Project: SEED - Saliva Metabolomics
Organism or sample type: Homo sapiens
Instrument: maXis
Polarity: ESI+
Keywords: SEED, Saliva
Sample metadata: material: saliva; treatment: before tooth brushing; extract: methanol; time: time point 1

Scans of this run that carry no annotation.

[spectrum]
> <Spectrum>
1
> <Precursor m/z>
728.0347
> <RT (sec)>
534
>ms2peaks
1) 89.0654 / 152
2) 111.1231 / 62
3) 117.0966 / 113
4) 133.0935 / 398
5) 144.0851 / 172
6) 166.0970 / 139
7) 177.1214 / 244
8) 184.0828 / 999
9) 188.1118 / 64
10) 210.1256 / 80
11) 221.1500 / 97
12) 232.1437 / 88
13) 282.2917 / 57
14) 333.2055 / 111
15) 339.3072 / 144
16) 377.2396 / 121
17) 421.2626 / 106
18) 552.5187 / 57
19) 586.5485 / 224
20) 587.5515 / 89
21) 589.5859 / 160

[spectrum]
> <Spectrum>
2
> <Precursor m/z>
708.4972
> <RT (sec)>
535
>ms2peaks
1) 89.0641 / 12
2) 133.0925 / 16
3) 144.0847 / 10
4) 166.0977 / 8
5) 177.1213 / 14
6) 184.0834 / 8
7) 377.2318 / 6
8) 421.2622 / 5
9) 550.5524 / 6
10) 566.5406 / 8
11) 568.5590 / 20
12) 569.5601 / 6
13) 708.4979 / 999

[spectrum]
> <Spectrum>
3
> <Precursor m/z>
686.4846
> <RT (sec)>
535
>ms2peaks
1) 89.0648 / 9
2) 133.0927 / 16
3) 144.0843 / 12
4) 166.0990 / 10
5) 177.1208 / 9
6) 282.2959 / 6
7) 300.3045 / 5
8) 510.5126 / 13
9) 528.5247 / 6
10) 544.4963 / 8
11) 642.4769 / 6
12) 686.4833 / 999

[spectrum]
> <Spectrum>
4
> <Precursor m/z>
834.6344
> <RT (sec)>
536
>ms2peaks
1) 86.1015 / 41
2) 146.9897 / 95
3) 184.0823 / 223
4) 185.0873 / 31
5) 224.2501 / 82
6) 236.2496 / 999
7) 237.2531 / 178
8) 254.2609 / 103
9) 255.2633 / 49
10) 256.2756 / 26
11) 264.2818 / 400
12) 265.2846 / 72
13) 282.2980 / 56
14) 462.4901 / 43
15) 474.4892 / 108
16) 475.4929 / 50
17) 476.5054 / 30
18) 492.5018 / 591
19) 493.5044 / 210
20) 494.5051 / 31
21) 649.5540 / 30
22) 650.5471 / 35
23) 652.6312 / 67
24) 653.6439 / 50
25) 654.6434 / 26
26) 686.4833 / 46
27) 686.9865 / 32
28) 773.5480 / 49
29) 774.5397 / 28
30) 776.6325 / 81
31) 777.6360 / 48
32) 778.6436 / 29
33) 780.6551 / 36
34) 816.6284 / 115
35) 817.6205 / 58
36) 832.6229 / 76

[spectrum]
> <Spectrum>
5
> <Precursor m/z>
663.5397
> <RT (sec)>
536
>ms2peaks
1) 89.0641 / 83
2) 95.0928 / 12
3) 124.0869 / 13
4) 133.0925 / 121
5) 144.0851 / 46
6) 166.0990 / 35
7) 177.1212 / 85
8) 188.1129 / 19
9) 221.1501 / 16
10) 232.1419 / 13
11) 252.2828 / 18
12) 253.2287 / 23
13) 270.2581 / 14
14) 270.2944 / 20
15) 280.2769 / 14
16) 294.2952 / 31
17) 298.2886 / 18
18) 312.3055 / 31
19) 329.2598 / 13
20) 333.2017 / 27
21) 377.2332 / 29
22) 421.2583 / 23
23) 504.5023 / 25
24) 522.5140 / 999
25) 523.5178 / 378
26) 524.5269 / 176
27) 525.5316 / 43

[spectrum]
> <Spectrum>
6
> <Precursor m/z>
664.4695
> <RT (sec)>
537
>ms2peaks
1) 89.0650 / 10
2) 133.0928 / 17
3) 144.0841 / 9
4) 166.0983 / 7
5) 177.1211 / 9
6) 377.2315 / 5
7) 522.5135 / 104
8) 523.5175 / 38
9) 524.5260 / 27
10) 525.5314 / 6
11) 664.4694 / 999

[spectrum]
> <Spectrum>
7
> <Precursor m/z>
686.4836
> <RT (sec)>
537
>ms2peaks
1) 89.0644 / 15
2) 120.9711 / 7
3) 133.0923 / 29
4) 166.0979 / 16
5) 177.1217 / 10
6) 188.1145 / 8
7) 232.1376 / 5
8) 282.2932 / 6
9) 292.2764 / 13
10) 300.3047 / 7
11) 304.2798 / 5
12) 333.2055 / 8
13) 377.2339 / 8
14) 390.2581 / 5
15) 421.2615 / 8
16) 510.5157 / 21
17) 528.5190 / 9
18) 544.4986 / 17
19) 545.5007 / 11
20) 546.5154 / 12
21) 547.5150 / 5
22) 548.5281 / 6
23) 562.5088 / 8
24) 642.4722 / 19
25) 643.4877 / 12
26) 644.5093 / 9
27) 645.4966 / 5
28) 683.5273 / 5
29) 686.4832 / 999

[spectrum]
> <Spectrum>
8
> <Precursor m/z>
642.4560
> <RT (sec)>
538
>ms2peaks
1) 89.0647 / 8
2) 133.0928 / 10
3) 138.0626 / 7
4) 144.0831 / 7
5) 166.0996 / 6
6) 177.1214 / 7
7) 264.2846 / 6
8) 642.4562 / 999

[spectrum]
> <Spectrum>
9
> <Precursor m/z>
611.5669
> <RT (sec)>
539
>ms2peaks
1) 70.0700 / 43
2) 96.0496 / 30
3) 115.0931 / 599
4) 116.0772 / 100
5) 116.0944 / 32
6) 126.0619 / 89
7) 133.1038 / 59
8) 138.0626 / 643
9) 139.0659 / 39
10) 141.0733 / 26
11) 144.0731 / 80
12) 159.0847 / 36
13) 168.0743 / 193
14) 186.0857 / 89
15) 204.0978 / 99
16) 237.2341 / 85
17) 252.2816 / 102
18) 253.2854 / 24
19) 256.2773 / 24
20) 264.2827 / 999
21) 265.2866 / 161
22) 282.2943 / 141
23) 333.3087 / 93
24) 351.3188 / 362
25) 352.3063 / 185
26) 353.3095 / 42
27) 357.3305 / 64
28) 369.3299 / 281
29) 370.3328 / 75
30) 387.3420 / 76
31) 502.5248 / 50
32) 504.5388 / 35
33) 520.5345 / 124
34) 521.5388 / 35
35) 593.5540 / 35
36) 611.5659 / 319

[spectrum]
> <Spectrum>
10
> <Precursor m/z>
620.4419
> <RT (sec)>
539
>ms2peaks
1) 89.0648 / 6
2) 133.0938 / 11
3) 177.1208 / 7
4) 377.2360 / 6
5) 478.0168 / 5
6) 540.0344 / 12
7) 620.4417 / 999

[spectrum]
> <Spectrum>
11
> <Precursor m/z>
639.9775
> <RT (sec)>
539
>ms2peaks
1) 89.0643 / 304
2) 133.0929 / 428
3) 138.0621 / 999
4) 139.0643 / 101
5) 144.0837 / 263
6) 166.0995 / 233
7) 168.0737 / 430
8) 177.1214 / 313
9) 186.0868 / 102
10) 188.1135 / 202
11) 204.0964 / 223
12) 221.1495 / 145
13) 252.2836 / 100
14) 260.0195 / 116
15) 264.2824 / 802
16) 265.2861 / 193
17) 278.0279 / 101
18) 279.0159 / 355
19) 280.0193 / 137
20) 281.0090 / 182
21) 282.2939 / 112
22) 297.0245 / 219
23) 331.1927 / 100
24) 333.2043 / 137
25) 366.1609 / 147
26) 381.0490 / 147
27) 421.2675 / 143
28) 422.0832 / 266
29) 520.5352 / 125
30) 613.3745 / 159

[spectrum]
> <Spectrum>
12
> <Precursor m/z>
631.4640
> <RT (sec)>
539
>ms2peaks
1) 89.0652 / 100
2) 133.0922 / 86
3) 137.0741 / 113
4) 138.0593 / 49
5) 144.0871 / 73
6) 155.1066 / 46
7) 164.9299 / 58
8) 223.0757 / 86
9) 224.0777 / 67
10) 225.0559 / 80
11) 237.1257 / 50
12) 264.2840 / 128
13) 299.0760 / 148
14) 312.3045 / 47
15) 355.0845 / 124
16) 356.0905 / 167
17) 373.1156 / 62
18) 493.4409 / 49
19) 494.4834 / 82
20) 519.4698 / 54
21) 598.4264 / 999
22) 598.9304 / 736
23) 599.4306 / 289
24) 599.9277 / 48
25) 628.4277 / 655
26) 628.9294 / 386
27) 629.4304 / 321
28) 629.5916 / 45
29) 629.9330 / 80

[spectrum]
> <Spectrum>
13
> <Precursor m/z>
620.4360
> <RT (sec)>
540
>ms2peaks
1) 89.0638 / 14
2) 133.0913 / 8
3) 144.0839 / 6
4) 166.0981 / 7
5) 177.1197 / 8
6) 377.2285 / 6
7) 393.9867 / 10
8) 456.0056 / 8
9) 476.0171 / 6
10) 478.0080 / 12
11) 540.0289 / 34
12) 558.0392 / 10
13) 617.5017 / 6
14) 618.5041 / 5
15) 620.4357 / 999

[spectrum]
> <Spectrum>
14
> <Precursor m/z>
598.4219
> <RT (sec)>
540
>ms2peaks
1) 89.0640 / 7
2) 133.0918 / 10
3) 144.0832 / 7
4) 166.0968 / 7
5) 177.1214 / 9
6) 377.2316 / 6
7) 598.4216 / 999

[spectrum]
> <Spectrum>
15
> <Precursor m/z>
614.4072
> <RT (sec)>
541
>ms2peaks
1) 96.0501 / 44
2) 115.0920 / 250
3) 116.0765 / 39
4) 126.0606 / 100
5) 133.0991 / 33
6) 138.0611 / 692
7) 139.0639 / 57
8) 144.0731 / 72
9) 164.9276 / 36
10) 168.0729 / 229
11) 169.0764 / 19
12) 186.0840 / 63
13) 204.0947 / 119
14) 237.2320 / 22
15) 252.2796 / 125
16) 253.2824 / 22
17) 264.2805 / 999
18) 265.2827 / 199
19) 266.2894 / 38
20) 282.2916 / 119
21) 283.2938 / 29
22) 333.3031 / 25
23) 337.2496 / 20
24) 337.2960 / 29
25) 351.3167 / 91
26) 352.3077 / 48
27) 366.1576 / 33
28) 369.3279 / 85
29) 490.5149 / 21
30) 502.5212 / 62
31) 503.5244 / 24
32) 504.5264 / 23
33) 520.5284 / 116
34) 521.5281 / 39
35) 611.5583 / 89
36) 612.5641 / 51

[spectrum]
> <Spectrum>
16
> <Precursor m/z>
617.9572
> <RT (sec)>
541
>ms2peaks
1) 89.0630 / 69
2) 126.0600 / 126
3) 133.0915 / 140
4) 138.0610 / 863
5) 139.0635 / 74
6) 144.0734 / 83
7) 164.9308 / 38
8) 168.0726 / 186
9) 177.1197 / 87
10) 186.0838 / 104
11) 204.0945 / 42
12) 252.2809 / 131
13) 253.2842 / 43
14) 264.2802 / 999
15) 265.2833 / 375
16) 282.2921 / 200
17) 283.2943 / 33
18) 284.3004 / 33
19) 331.9697 / 40
20) 333.1992 / 48
21) 333.9608 / 44
22) 351.9738 / 45
23) 353.9706 / 37
24) 393.9858 / 97
25) 413.9932 / 75
26) 415.9915 / 55
27) 456.0095 / 94
28) 476.0136 / 137
29) 478.0107 / 191
30) 520.5358 / 55
31) 521.5342 / 89
32) 540.0281 / 646
33) 541.0247 / 45
34) 558.0386 / 175

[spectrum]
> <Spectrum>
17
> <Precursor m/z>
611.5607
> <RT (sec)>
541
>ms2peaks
1) 89.0631 / 56
2) 109.1076 / 53
3) 115.0926 / 360
4) 126.0605 / 83
5) 133.1027 / 63
6) 135.1204 / 64
7) 138.0613 / 681
8) 142.9446 / 273
9) 144.0730 / 126
10) 147.1230 / 115
11) 149.1392 / 83
12) 161.1358 / 61
13) 164.9272 / 381
14) 168.0728 / 200
15) 186.0860 / 80
16) 189.1734 / 69
17) 204.0953 / 208
18) 243.2229 / 51
19) 252.2801 / 117
20) 264.2802 / 999
21) 265.2816 / 174
22) 282.2899 / 178
23) 333.3046 / 101
24) 337.3051 / 96
25) 351.3165 / 228
26) 352.3041 / 100
27) 355.0875 / 155
28) 355.3070 / 57
29) 356.0887 / 59
30) 357.3245 / 71
31) 369.3670 / 404
32) 370.3747 / 57
33) 387.3363 / 60
34) 502.5192 / 58
35) 520.5269 / 112
36) 611.5630 / 242

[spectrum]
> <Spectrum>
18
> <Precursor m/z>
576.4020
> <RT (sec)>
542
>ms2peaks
1) 89.0627 / 15
2) 133.0904 / 13
3) 144.0810 / 7
4) 164.9268 / 6
5) 166.0953 / 6
6) 177.1178 / 11
7) 569.3347 / 6
8) 576.4016 / 999

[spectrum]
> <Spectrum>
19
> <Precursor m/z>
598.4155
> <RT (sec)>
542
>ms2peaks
1) 89.0621 / 13
2) 133.0921 / 22
3) 135.1217 / 7
4) 142.9449 / 18
5) 144.0835 / 21
6) 144.9409 / 11
7) 166.0967 / 13
8) 177.1190 / 11
9) 221.1444 / 8
10) 265.1716 / 5
11) 333.2020 / 8
12) 377.2284 / 16
13) 411.3918 / 10
14) 419.2413 / 7
15) 421.2580 / 9
16) 515.3857 / 7
17) 525.3016 / 6
18) 569.3295 / 11
19) 598.4153 / 999

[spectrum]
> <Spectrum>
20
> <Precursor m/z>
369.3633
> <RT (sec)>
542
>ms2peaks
1) 81.0733 / 237
2) 91.0571 / 86
3) 93.0728 / 150
4) 95.0891 / 276
5) 105.0720 / 243
6) 107.0884 / 252
7) 109.1051 / 444
8) 119.0891 / 271
9) 121.1051 / 167
10) 123.1209 / 124
11) 133.1052 / 291
12) 134.1090 / 82
13) 135.1221 / 585
14) 137.1378 / 91
15) 145.1055 / 98
16) 147.1217 / 999
17) 148.1250 / 107
18) 149.1373 / 190
19) 150.1400 / 84
20) 159.1229 / 207
21) 161.1387 / 749
22) 163.1534 / 119
23) 173.1395 / 109
24) 175.1544 / 408
25) 189.1708 / 121
26) 190.1760 / 77
27) 193.2023 / 72
28) 201.1715 / 97
29) 203.1873 / 135
30) 215.1848 / 197
31) 217.2022 / 134
32) 229.2041 / 120
33) 243.2180 / 123
34) 257.2335 / 117
35) 259.2486 / 163
36) 369.3638 / 511

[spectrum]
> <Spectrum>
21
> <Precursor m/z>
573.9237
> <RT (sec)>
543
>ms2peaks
1) 85.1059 / 161
2) 89.0633 / 829
3) 133.0918 / 770
4) 144.0829 / 491
5) 164.9269 / 999
6) 166.0950 / 314
7) 177.1182 / 682
8) 188.1125 / 350
9) 199.0980 / 118
10) 221.1441 / 216
11) 333.1987 / 243
12) 377.2256 / 290
13) 378.2327 / 110
14) 421.2481 / 272
15) 457.3239 / 157
16) 485.3706 / 120
17) 525.2997 / 219
18) 567.3091 / 125
19) 569.3319 / 405

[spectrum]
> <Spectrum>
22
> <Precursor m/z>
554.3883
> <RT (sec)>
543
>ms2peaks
1) 89.0629 / 13
2) 133.0905 / 18
3) 142.9433 / 170
4) 144.0815 / 7
5) 144.9412 / 6
6) 177.1182 / 6
7) 551.6480 / 19
8) 554.3871 / 999

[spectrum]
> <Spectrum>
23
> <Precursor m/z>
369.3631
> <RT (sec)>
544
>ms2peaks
1) 81.0722 / 85
2) 91.0573 / 114
3) 93.0726 / 168
4) 95.0890 / 251
5) 105.0724 / 191
6) 107.0892 / 199
7) 109.1049 / 311
8) 119.0870 / 135
9) 121.1056 / 234
10) 123.1193 / 98
11) 131.0898 / 117
12) 133.1051 / 295
13) 135.1218 / 522
14) 145.1059 / 109
15) 147.1217 / 999
16) 148.1236 / 89
17) 149.1360 / 260
18) 159.1227 / 133
19) 160.1279 / 58
20) 161.1375 / 777
21) 162.1423 / 114
22) 163.1526 / 131
23) 173.1384 / 79
24) 175.1552 / 213
25) 177.1673 / 64
26) 187.1545 / 77
27) 189.1710 / 99
28) 201.1701 / 195
29) 203.1858 / 109
30) 215.1872 / 236
31) 217.2023 / 88
32) 243.2154 / 70
33) 257.2352 / 110
34) 259.2515 / 112
35) 287.2871 / 72
36) 369.3645 / 539

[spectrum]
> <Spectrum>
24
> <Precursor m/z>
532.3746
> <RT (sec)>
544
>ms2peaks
1) 89.0626 / 8
2) 133.0903 / 13
3) 144.0807 / 7
4) 166.0957 / 6
5) 177.1180 / 10
6) 525.3017 / 8
7) 532.3735 / 999

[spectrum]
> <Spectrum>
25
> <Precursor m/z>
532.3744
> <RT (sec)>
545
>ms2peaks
1) 89.0633 / 16
2) 97.1046 / 5
3) 133.0908 / 19
4) 144.0837 / 13
5) 221.1492 / 7
6) 333.2002 / 7
7) 369.3670 / 7
8) 481.2752 / 5
9) 525.3066 / 11
10) 532.3741 / 999

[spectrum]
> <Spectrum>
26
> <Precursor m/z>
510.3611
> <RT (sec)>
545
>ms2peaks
1) 89.0629 / 11
2) 133.0896 / 17
3) 142.9433 / 330
4) 144.9418 / 10
5) 160.9539 / 13
6) 177.1170 / 10
7) 481.2774 / 9
8) 510.3603 / 999

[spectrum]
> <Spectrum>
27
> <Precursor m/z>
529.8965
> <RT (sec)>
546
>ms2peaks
1) 133.0882 / 484
2) 158.9167 / 999
3) 289.1728 / 415
4) 369.3568 / 770
5) 377.2205 / 523
6) 527.4042 / 441

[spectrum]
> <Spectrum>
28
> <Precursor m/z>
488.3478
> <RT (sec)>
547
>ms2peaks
1) 89.0632 / 9
2) 95.0919 / 8
3) 133.0891 / 16
4) 144.0806 / 8
5) 177.1167 / 16
6) 188.1106 / 9
7) 377.2236 / 6
8) 421.2562 / 6
9) 435.2279 / 6
10) 437.2518 / 8
11) 488.3474 / 999

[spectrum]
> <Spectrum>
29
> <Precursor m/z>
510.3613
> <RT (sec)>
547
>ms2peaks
1) 89.0642 / 14
2) 142.9434 / 999
3) 144.9411 / 40
4) 160.9550 / 20
5) 510.3601 / 436

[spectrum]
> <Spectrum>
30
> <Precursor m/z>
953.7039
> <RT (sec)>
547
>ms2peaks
1) 133.0895 / 10
2) 949.7435 / 5
3) 953.7042 / 999
